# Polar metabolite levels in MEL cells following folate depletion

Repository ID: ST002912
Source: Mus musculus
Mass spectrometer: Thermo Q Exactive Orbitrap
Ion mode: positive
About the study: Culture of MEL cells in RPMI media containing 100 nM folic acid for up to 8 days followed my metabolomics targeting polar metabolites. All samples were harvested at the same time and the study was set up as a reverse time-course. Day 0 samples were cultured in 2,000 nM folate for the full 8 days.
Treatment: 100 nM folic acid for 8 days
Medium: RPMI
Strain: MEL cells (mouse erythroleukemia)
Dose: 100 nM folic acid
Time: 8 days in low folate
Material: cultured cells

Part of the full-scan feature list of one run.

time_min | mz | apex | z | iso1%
10.68 | 256.102 | 1.0e5 | - | -
10.68 | 314.075 | 9.4e4 | - | -
10.68 | 248.053 | 7.2e4 | - | -
10.70 | 270.064 | 1.5e5 | - | -
10.72 | 97.028 | 9.2e4 | - | -
10.76 | 617.947 | 3.8e5 | - | -
10.76 | 253.103 | 3.1e5 | - | -
10.76 | 176.961 | 3.0e5 | - | -
10.76 | 617.823 | 2.5e5 | 2 | 61
10.76 | 706.083 | 1.9e5 | - | -
10.76 | 705.939 | 1.8e5 | - | -
10.76 | 500.023 | 1.6e5 | - | -
10.76 | 145.050 | 1.4e5 | - | -
10.76 | 196.082 | 1.2e5 | - | -
10.76 | 706.511 | 7.0e4 | - | -
10.76 | 262.907 | 6.2e4 | - | -
10.76 | 203.184 | 6.1e4 | - | -
10.76 | 240.925 | 5.6e4 | - | -
10.78 | 521.993 | 5.9e4 | - | -
10.80 | 203.007 | 4.2e5 | 1 | 11
10.80 | 248.087 | 3.5e5 | - | -
10.80 | 618.073 | 3.2e5 | - | -
10.80 | 142.948 | 2.9e5 | - | -
10.80 | 278.063 | 2.1e5 | - | -
10.80 | 618.198 | 1.9e5 | - | -
10.80 | 218.984 | 1.9e5 | - | -
10.80 | 504.965 | 1.7e5 | 1 | 23
10.80 | 706.225 | 1.7e5 | - | -
10.80 | 109.028 | 1.4e5 | - | -
10.80 | 177.958 | 1.3e5 | - | -
10.80 | 268.103 | 1.1e5 | - | -
10.80 | 414.884 | 1.0e5 | - | -
10.80 | 207.005 | 9.1e4 | - | -
10.80 | 406.102 | 8.6e4 | - | -
10.80 | 357.934 | 8.4e4 | - | -
10.80 | 482.996 | 8.3e4 | - | -
10.80 | 179.991 | 7.9e4 | - | -
10.80 | 161.980 | 7.6e4 | - | -
10.80 | 136.931 | 7.2e4 | - | -
10.80 | 300.983 | 6.9e4 | - | -
10.80 | 259.957 | 6.3e4 | - | -
10.80 | 380.858 | 6.1e4 | - | -
10.80 | 430.862 | 6.1e4 | - | -
10.80 | 275.934 | 6.0e4 | - | -
10.80 | 436.866 | 5.6e4 | - | -
10.80 | 350.072 | 5.2e4 | - | -
10.80 | 263.053 | 5.1e4 | - | -
10.84 | 223.075 | 7.1e5 | 1 | 10
10.84 | 357.055 | 1.7e5 | - | -
10.84 | 631.149 | 6.1e4 | - | -
10.84 | 380.131 | 5.7e4 | - | -
10.89 | 388.030 | 1.1e5 | - | -
10.91 | 283.019 | 3.1e5 | - | -
10.91 | 746.098 | 2.8e5 | 1 | 26
10.91 | 306.095 | 1.4e5 | 1 | 6
10.91 | 226.128 | 7.6e4 | - | -
10.91 | 225.071 | 7.1e4 | - | -
10.91 | 342.103 | 6.3e4 | - | -
10.95 | 262.139 | 1.1e5 | - | -
10.95 | 225.016 | 1.1e5 | - | -
10.95 | 203.053 | 9.3e4 | - | -
10.95 | 313.029 | 8.4e4 | - | -
10.95 | 210.076 | 8.1e4 | - | -
10.95 | 286.117 | 8.0e4 | - | -
10.95 | 198.112 | 7.5e4 | - | -
10.95 | 336.105 | 6.3e4 | - | -
10.95 | 127.061 | 5.8e4 | - | -
10.95 | 246.133 | 5.6e4 | - | -
10.97 | 273.037 | 7.1e5 | 1 | 9
10.97 | 447.067 | 2.2e5 | 1 | 14
10.97 | 432.129 | 2.1e5 | 1 | 18
10.99 | 219.005 | 3.0e5 | - | -
10.99 | 725.926 | 2.3e5 | - | -
10.99 | 318.081 | 1.6e5 | 1 | 8
10.99 | 257.153 | 1.3e5 | - | -
10.99 | 663.994 | 8.7e4 | - | -
10.99 | 98.984 | 6.9e4 | - | -
10.99 | 328.223 | 5.5e4 | - | -
11.03 | 710.035 | 5.0e5 | 1 | 30
11.03 | 230.042 | 4.6e5 | - | -
11.03 | 245.076 | 3.4e5 | - | -
11.03 | 237.016 | 3.1e5 | - | -
11.03 | 198.097 | 2.3e5 | - | -
11.03 | 643.926 | 1.1e5 | - | -
11.03 | 244.066 | 1.1e5 | - | -
11.03 | 291.047 | 8.0e4 | - | -
11.03 | 349.197 | 5.3e4 | - | -
11.05 | 260.044 | 1.2e5 | - | -
11.07 | 97.991 | 5.7e5 | - | -
11.07 | 794.058 | 3.6e5 | - | -
11.07 | 139.018 | 3.5e5 | - | -
11.07 | 230.066 | 3.4e5 | - | -
11.07 | 309.045 | 3.0e5 | - | -
11.07 | 429.040 | 2.6e5 | 1 | 25
11.07 | 816.028 | 2.2e5 | - | -
11.07 | 525.030 | 2.1e5 | - | -
11.07 | 553.060 | 1.7e5 | - | -
11.07 | 276.155 | 1.7e5 | - | -
11.07 | 649.971 | 1.2e5 | - | -
11.07 | 575.029 | 1.2e5 | - | -
11.07 | 125.038 | 1.2e5 | - | -
11.07 | 601.952 | 1.1e5 | - | -
11.07 | 590.987 | 1.0e5 | - | -
11.07 | 491.032 | 7.2e4 | - | -
11.07 | 450.004 | 7.1e4 | - | -
11.07 | 706.003 | 6.2e4 | - | -
11.07 | 100.024 | 5.6e4 | - | -
11.07 | 455.089 | 5.5e4 | - | -
11.07 | 370.098 | 5.3e4 | - | -
11.07 | 350.326 | 5.1e4 | - | -
11.07 | 482.405 | 5.1e4 | - | -
11.08 | 304.161 | 1.3e5 | - | -
11.10 | 586.976 | 6.5e5 | 1 | 14
11.10 | 205.082 | 4.4e5 | - | -
11.10 | 693.011 | 2.3e5 | - | -
11.10 | 82.014 | 1.8e5 | - | -
11.10 | 567.969 | 1.6e5 | - | -
11.10 | 560.924 | 1.6e5 | - | -
11.10 | 88.039 | 1.4e5 | - | -
11.10 | 714.980 | 1.2e5 | - | -
11.10 | 567.930 | 1.2e5 | - | -
11.10 | 608.946 | 7.7e4 | - | -
11.10 | 347.167 | 7.1e4 | - | -
11.10 | 344.085 | 6.6e4 | - | -
11.10 | 116.053 | 6.6e4 | - | -
11.10 | 127.000 | 6.5e4 | - | -
11.10 | 269.053 | 6.2e4 | - | -
11.10 | 269.211 | 6.0e4 | - | -
11.10 | 611.976 | 5.9e4 | - | -
11.10 | 419.106 | 5.2e4 | - | -
11.12 | 338.341 | 6.9e5 | 1 | 24
11.12 | 359.084 | 1.6e5 | - | -
11.12 | 508.064 | 6.0e4 | - | -
11.12 | 286.003 | 6.0e4 | - | -
11.14 | 262.050 | 4.5e5 | - | -
11.14 | 423.118 | 3.5e5 | 1 | 17
11.14 | 97.027 | 9.1e4 | - | -
11.14 | 533.999 | 7.9e4 | - | -
11.14 | 366.037 | 6.5e4 | - | -
11.14 | 337.171 | 5.6e4 | - | -
11.18 | 567.062 | 3.0e5 | - | -
11.18 | 441.110 | 1.9e5 | - | -
11.18 | 286.079 | 1.6e5 | - | -
11.18 | 97.029 | 1.6e5 | - | -
11.18 | 207.998 | 1.3e5 | - | -
11.18 | 912.001 | 8.5e4 | - | -
11.18 | 450.019 | 8.4e4 | - | -
11.18 | 948.958 | 8.3e4 | - | -
11.18 | 482.106 | 6.3e4 | - | -
11.18 | 185.165 | 5.6e4 | - | -
11.22 | 195.977 | 5.0e5 | - | -
11.22 | 737.993 | 2.1e5 | 1 | 26
11.22 | 328.019 | 1.7e5 | - | -
11.22 | 178.950 | 1.5e5 | - | -
11.22 | 241.059 | 6.1e4 | - | -
11.22 | 366.096 | 5.5e4 | - | -
11.22 | 212.087 | 5.2e4 | - | -
11.24 | 426.991 | 7.9e4 | - | -
11.26 | 589.045 | 4.0e5 | 1 | 15
11.26 | 384.403 | 1.9e5 | - | -
11.26 | 253.103 | 1.6e5 | - | -
11.26 | 364.171 | 1.4e5 | 1 | 11
11.26 | 254.087 | 8.2e4 | - | -
11.26 | 158.081 | 6.1e4 | - | -
11.28 | 333.093 | 8.5e4 | - | -
11.30 | 284.196 | 5.8e5 | - | -
11.30 | 372.544 | 3.1e5 | - | -
11.30 | 319.113 | 2.0e5 | 1 | 11
11.30 | 226.055 | 1.6e5 | - | -
11.30 | 303.047 | 1.0e5 | - | -
11.30 | 173.056 | 8.9e4 | - | -
11.30 | 205.118 | 8.3e4 | - | -
11.30 | 231.011 | 7.0e4 | - | -
11.30 | 373.046 | 6.9e4 | - | -
11.30 | 319.160 | 6.7e4 | - | -
11.30 | 240.142 | 6.6e4 | - | -
11.30 | 172.097 | 5.7e4 | - | -
11.30 | 538.083 | 5.7e4 | - | -
11.30 | 167.081 | 5.1e4 | - | -
11.31 | 364.065 | 1.5e5 | 1 | 6
11.33 | 134.045 | 6.2e4 | - | -
11.35 | 305.097 | 1.4e5 | - | -
11.35 | 437.133 | 7.7e4 | - | -
11.37 | 289.114 | 2.5e5 | - | -
11.37 | 350.155 | 1.9e5 | 1 | 15
11.37 | 247.093 | 1.3e5 | - | -
11.37 | 252.993 | 1.1e5 | - | -
11.37 | 320.074 | 8.6e4 | - | -
11.37 | 288.253 | 5.1e4 | - | -
11.39 | 284.053 | 5.6e4 | - | -
11.41 | 207.005 | 4.4e5 | - | -
11.41 | 98.984 | 1.8e5 | - | -
11.41 | 306.094 | 1.5e5 | - | -
11.41 | 175.144 | 1.0e5 | - | -
11.43 | 283.018 | 6.6e5 | 1 | 8
11.43 | 430.098 | 1.6e5 | - | -
11.43 | 521.066 | 7.0e4 | - | -
11.45 | 228.196 | 6.6e5 | - | -
11.45 | 449.077 | 2.7e5 | 1 | 17
11.45 | 140.995 | 2.4e5 | - | -
11.45 | 206.113 | 1.2e5 | - | -
11.45 | 156.990 | 9.6e4 | - | -
11.45 | 537.099 | 8.9e4 | - | -
11.45 | 298.992 | 8.3e4 | - | -
11.45 | 333.058 | 8.0e4 | - | -
11.45 | 177.050 | 7.9e4 | - | -
11.45 | 305.000 | 7.5e4 | - | -
11.45 | 237.196 | 6.3e4 | - | -
11.45 | 298.052 | 6.0e4 | - | -
11.45 | 617.947 | 5.8e4 | - | -
11.45 | 391.182 | 5.6e4 | - | -
11.45 | 260.052 | 5.3e4 | - | -
11.47 | 453.084 | 8.1e4 | 1 | 10
11.49 | 277.103 | 4.7e5 | 1 | 10
11.49 | 334.035 | 2.6e5 | 1 | 13
11.49 | 485.280 | 1.8e5 | - | -
11.49 | 204.027 | 1.5e5 | - | -
11.49 | 208.982 | 1.4e5 | - | -
11.49 | 248.076 | 1.0e5 | - | -
11.49 | 397.096 | 6.1e4 | - | -
11.51 | 404.025 | 3.4e5 | - | -
11.53 | 206.152 | 1.3e5 | - | -
11.53 | 351.068 | 6.2e4 | - | -
11.57 | 484.276 | 7.2e5 | - | -
11.57 | 262.139 | 1.4e5 | - | -
11.57 | 313.064 | 6.4e4 | - | -
11.57 | 370.073 | 6.0e4 | - | -
11.57 | 290.269 | 5.4e4 | - | -
11.59 | 291.082 | 1.7e5 | 1 | 11
11.59 | 336.140 | 1.6e5 | 1 | 20
11.61 | 263.087 | 5.3e5 | 1 | 12
11.61 | 142.948 | 9.4e4 | - | -
11.65 | 290.146 | 4.1e5 | 1 | 11
11.65 | 164.128 | 6.7e4 | - | -
11.68 | 433.113 | 2.1e5 | 1 | 18
11.68 | 434.097 | 8.7e4 | - | -
11.68 | 645.131 | 7.3e4 | - | -
11.68 | 128.953 | 5.5e4 | - | -
11.70 | 330.073 | 1.2e5 | - | -
11.76 | 340.080 | 1.3e5 | 1 | 8
11.76 | 520.100 | 8.6e4 | 1 | 14
11.76 | 505.943 | 6.7e4 | - | -
11.76 | 156.149 | 5.5e4 | - | -
11.76 | 245.222 | 5.4e4 | - | -
11.78 | 511.947 | 1.5e5 | 1 | 20
11.80 | 194.118 | 2.9e5 | - | -
11.80 | 746.098 | 2.6e5 | 1 | 34
11.80 | 506.993 | 2.2e5 | - | -
11.80 | 200.164 | 1.6e5 | - | -
11.80 | 507.976 | 8.2e4 | 1 | 20
11.82 | 530.993 | 1.1e5 | 1 | 22
11.82 | 373.104 | 7.7e4 | 2 | 46
11.84 | 180.087 | 5.0e5 | 1 | 6
11.84 | 290.098 | 2.6e5 | - | -
11.84 | 388.030 | 2.1e5 | 1 | 6
11.84 | 399.144 | 1.3e5 | - | -
11.84 | 112.050 | 1.3e5 | - | -
11.84 | 89.107 | 1.2e5 | - | -
11.84 | 239.148 | 1.2e5 | - | -
11.84 | 745.201 | 1.0e5 | - | -
11.84 | 551.563 | 8.1e4 | - | -
11.84 | 308.109 | 6.9e4 | - | -
11.84 | 308.064 | 6.1e4 | - | -
11.84 | 429.068 | 5.8e4 | - | -
11.84 | 184.133 | 5.3e4 | - | -
11.88 | 168.990 | 2.8e5 | - | -
11.88 | 234.077 | 2.1e5 | - | -
11.88 | 250.051 | 1.6e5 | - | -
11.88 | 245.233 | 1.2e5 | - | -
11.88 | 150.979 | 8.9e4 | - | -
11.88 | 246.133 | 5.8e4 | - | -
11.88 | 186.136 | 5.3e4 | - | -
11.92 | 308.082 | 4.8e5 | 1 | 18
11.92 | 308.584 | 4.4e5 | 2 | 19
11.92 | 651.111 | 3.5e5 | 1 | 22
11.92 | 310.086 | 3.4e5 | - | -
11.92 | 262.050 | 2.6e5 | - | -
11.92 | 484.116 | 2.2e5 | 1 | 13
11.92 | 638.145 | 1.9e5 | - | -
11.92 | 371.265 | 1.5e5 | - | -
11.92 | 238.038 | 1.2e5 | - | -
11.92 | 326.056 | 1.1e5 | 2 | 34
11.92 | 454.096 | 1.0e5 | - | -
11.92 | 657.122 | 1.0e5 | - | -
11.92 | 669.078 | 7.7e4 | - | -
11.92 | 612.126 | 7.7e4 | - | -
11.92 | 760.584 | 7.7e4 | - | -
11.92 | 306.075 | 6.3e4 | - | -
11.92 | 70.571 | 5.8e4 | - | -
11.92 | 129.139 | 5.7e4 | - | -
11.92 | 170.117 | 5.4e4 | - | -
11.96 | 613.198 | 3.4e5 | - | -
11.96 | 157.170 | 1.8e5 | - | -
11.96 | 203.183 | 5.1e4 | - | -
11.99 | 590.089 | 5.2e5 | 1 | 17
11.99 | 162.076 | 3.3e5 | - | -
11.99 | 375.223 | 2.0e5 | 1 | 16
11.99 | 556.137 | 1.4e5 | - | -
11.99 | 259.092 | 1.3e5 | - | -
11.99 | 278.106 | 1.3e5 | - | -
11.99 | 298.187 | 9.2e4 | - | -
11.99 | 277.031 | 7.5e4 | 1 | 10
11.99 | 313.175 | 5.9e4 | - | -
12.01 | 487.950 | 1.0e5 | - | -
12.03 | 190.107 | 3.4e5 | - | -
12.03 | 257.153 | 1.6e5 | - | -
12.03 | 245.076 | 1.6e5 | - | -
12.03 | 259.021 | 1.3e5 | - | -
12.03 | 155.107 | 6.4e4 | - | -
12.03 | 232.092 | 6.0e4 | - | -
12.03 | 271.053 | 5.5e4 | - | -
12.05 | 465.981 | 1.4e5 | 1 | 8
12.07 | 520.972 | 3.5e5 | 1 | 24
12.07 | 436.342 | 1.7e5 | - | -
12.07 | 285.199 | 8.3e4 | 1 | 11
12.07 | 195.025 | 7.4e4 | - | -
12.09 | 380.075 | 9.9e4 | - | -
12.09 | 445.035 | 8.6e4 | 1 | 18
12.09 | 544.902 | 5.2e4 | - | -
12.11 | 243.026 | 4.4e5 | - | -
12.11 | 499.003 | 4.2e5 | 1 | 10
12.11 | 604.922 | 9.4e4 | - | -
12.11 | 230.139 | 6.0e4 | - | -
12.15 | 383.399 | 7.3e5 | - | -
12.15 | 188.115 | 3.3e5 | - | -
12.15 | 528.926 | 3.2e5 | 1 | 24
12.15 | 225.016 | 2.3e5 | - | -
12.15 | 226.180 | 1.9e5 | - | -
12.15 | 244.190 | 1.8e5 | - | -
12.15 | 97.029 | 1.4e5 | - | -
12.15 | 97.027 | 1.3e5 | - | -
12.15 | 253.103 | 1.1e5 | - | -
12.15 | 127.039 | 1.0e5 | - | -
12.15 | 569.954 | 8.7e4 | - | -
12.15 | 177.039 | 7.3e4 | - | -
12.15 | 325.043 | 7.2e4 | - | -
12.15 | 227.175 | 6.7e4 | - | -
12.15 | 540.933 | 5.8e4 | - | -
12.15 | 968.944 | 5.7e4 | - | -
12.15 | 166.046 | 5.3e4 | - | -
12.17 | 524.955 | 6.5e5 | 1 | 16
12.17 | 406.091 | 6.3e4 | - | -
12.17 | 541.983 | 6.2e4 | 1 | 20
12.17 | 530.034 | 6.1e4 | 1 | 16
12.19 | 422.036 | 3.9e5 | 1 | 11
12.19 | 563.949 | 3.6e5 | 1 | 11
12.19 | 416.986 | 3.1e5 | - | -
12.19 | 405.009 | 2.1e5 | 1 | 11
12.19 | 846.941 | 1.4e5 | - | -
12.19 | 522.923 | 1.2e5 | - | -
12.19 | 479.982 | 1.2e5 | 1 | 13
12.19 | 824.972 | 1.2e5 | - | -
12.19 | 564.998 | 1.1e5 | - | -
12.19 | 990.914 | 8.0e4 | - | -
12.19 | 266.966 | 7.8e4 | - | -
12.19 | 124.041 | 6.7e4 | - | -
12.19 | 403.998 | 5.7e4 | - | -
12.21 | 417.970 | 5.7e5 | 1 | 8
12.21 | 362.985 | 1.9e5 | - | -
12.23 | 310.008 | 5.8e5 | - | -
12.23 | 439.939 | 2.9e5 | 1 | 17
12.23 | 456.966 | 1.5e5 | 1 | 18
12.23 | 358.029 | 1.1e5 | - | -
12.23 | 621.938 | 1.0e5 | - | -
12.25 | 434.996 | 1.1e5 | - | -
12.27 | 210.061 | 6.7e5 | - | -
12.27 | 698.971 | 1.9e5 | - | -
12.27 | 292.982 | 1.8e5 | - | -
12.27 | 193.034 | 1.1e5 | - | -
12.27 | 141.051 | 7.9e4 | - | -
12.27 | 313.034 | 7.0e4 | - | -
12.27 | 480.966 | 5.8e4 | - | -
12.27 | 202.997 | 5.2e4 | - | -
12.27 | 176.995 | 5.1e4 | - | -
12.28 | 272.007 | 1.3e5 | - | -
12.28 | 360.069 | 8.3e4 | - | -
12.28 | 312.971 | 5.8e4 | - | -
12.30 | 239.139 | 4.3e5 | - | -
12.30 | 274.040 | 3.4e5 | 1 | 17
12.30 | 364.203 | 2.0e5 | - | -
12.30 | 230.990 | 1.2e5 | - | -
12.30 | 278.012 | 1.2e5 | 1 | 20
12.30 | 186.149 | 9.4e4 | - | -
12.30 | 407.030 | 7.7e4 | - | -
12.30 | 83.060 | 6.3e4 | - | -
12.30 | 238.180 | 5.7e4 | - | -
12.32 | 286.117 | 5.6e4 | - | -
12.34 | 236.998 | 8.5e4 | - | -
12.34 | 158.118 | 6.2e4 | - | -
12.34 | 142.939 | 5.3e4 | - | -
12.36 | 364.704 | 6.5e4 | 2 | 43
12.38 | 353.003 | 1.6e5 | 1 | 15
12.38 | 371.014 | 1.5e5 | - | -
12.38 | 384.077 | 6.8e4 | - | -
12.38 | 112.050 | 5.7e4 | - | -
12.38 | 74.060 | 5.2e4 | - | -
12.38 | 697.987 | 5.2e4 | - | -
12.40 | 422.086 | 5.2e4 | - | -
12.46 | 606.084 | 3.6e5 | 1 | 19
12.46 | 214.647 | 1.2e5 | - | -
